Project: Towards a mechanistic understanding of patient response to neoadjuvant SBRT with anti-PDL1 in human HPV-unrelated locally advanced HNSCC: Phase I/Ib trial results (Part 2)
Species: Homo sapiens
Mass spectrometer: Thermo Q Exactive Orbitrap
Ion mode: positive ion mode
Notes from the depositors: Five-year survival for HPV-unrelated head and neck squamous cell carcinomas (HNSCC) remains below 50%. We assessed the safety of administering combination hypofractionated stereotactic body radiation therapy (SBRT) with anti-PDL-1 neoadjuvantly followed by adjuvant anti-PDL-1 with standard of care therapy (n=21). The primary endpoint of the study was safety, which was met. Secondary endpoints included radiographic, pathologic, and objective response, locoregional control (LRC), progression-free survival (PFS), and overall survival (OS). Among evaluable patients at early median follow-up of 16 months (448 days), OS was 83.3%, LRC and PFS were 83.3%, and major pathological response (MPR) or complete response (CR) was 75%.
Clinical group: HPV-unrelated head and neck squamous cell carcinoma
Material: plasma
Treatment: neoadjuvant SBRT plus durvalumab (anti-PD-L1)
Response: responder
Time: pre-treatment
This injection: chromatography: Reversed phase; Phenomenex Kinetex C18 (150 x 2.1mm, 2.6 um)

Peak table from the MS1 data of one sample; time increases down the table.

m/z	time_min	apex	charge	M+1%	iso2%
215.125	3.18	2.0e3	-	-	-
537.394	3.18	1.8e3	-	-	-
359.240	3.19	5.7e3	-	-	-
675.543	3.19	5.6e3	-	-	-
110.522	3.19	2.8e3	-	-	-
820.525	3.19	2.7e3	-	-	-
273.167	3.19	2.0e3	-	-	-
129.102	3.19	1.9e3	-	-	-
144.931	3.19	1.8e3	-	-	-
195.993	3.19	1.6e3	-	-	-
86.060	3.19	1.6e3	-	-	-
177.045	3.19	1.4e3	-	-	-
794.060	3.20	2.5e3	-	-	-
848.550	3.20	2.5e3	-	-	-
642.247	3.20	1.8e3	-	-	-
162.127	3.20	1.3e3	-	-	-
704.577	3.21	2.5e4	-	-	-
600.279	3.21	1.0e4	1	31	-
726.560	3.21	9.0e3	-	-	-
558.295	3.21	7.6e3	1	27	-
375.214	3.21	3.6e3	-	-	-
360.362	3.21	3.1e3	-	-	-
602.488	3.21	2.7e3	-	-	-
231.251	3.21	2.4e3	-	-	-
184.133	3.21	2.4e3	-	-	-
224.988	3.21	2.3e3	-	-	-
346.009	3.21	2.2e3	-	-	-
818.565	3.21	2.2e3	-	-	-
814.686	3.21	2.2e3	-	-	-
230.140	3.21	2.1e3	-	-	-
226.035	3.21	2.1e3	-	-	-
774.596	3.21	2.0e3	-	-	-
91.006	3.21	1.9e3	-	-	-
522.596	3.21	1.7e3	-	-	-
70.065	3.21	1.5e3	-	-	-
520.339	3.22	2.7e5	1	31	4
542.321	3.22	1.0e5	1	29	-
100.076	3.22	2.0e4	-	-	-
103.131	3.22	1.2e4	-	-	-
547.356	3.22	1.1e4	1	18	-
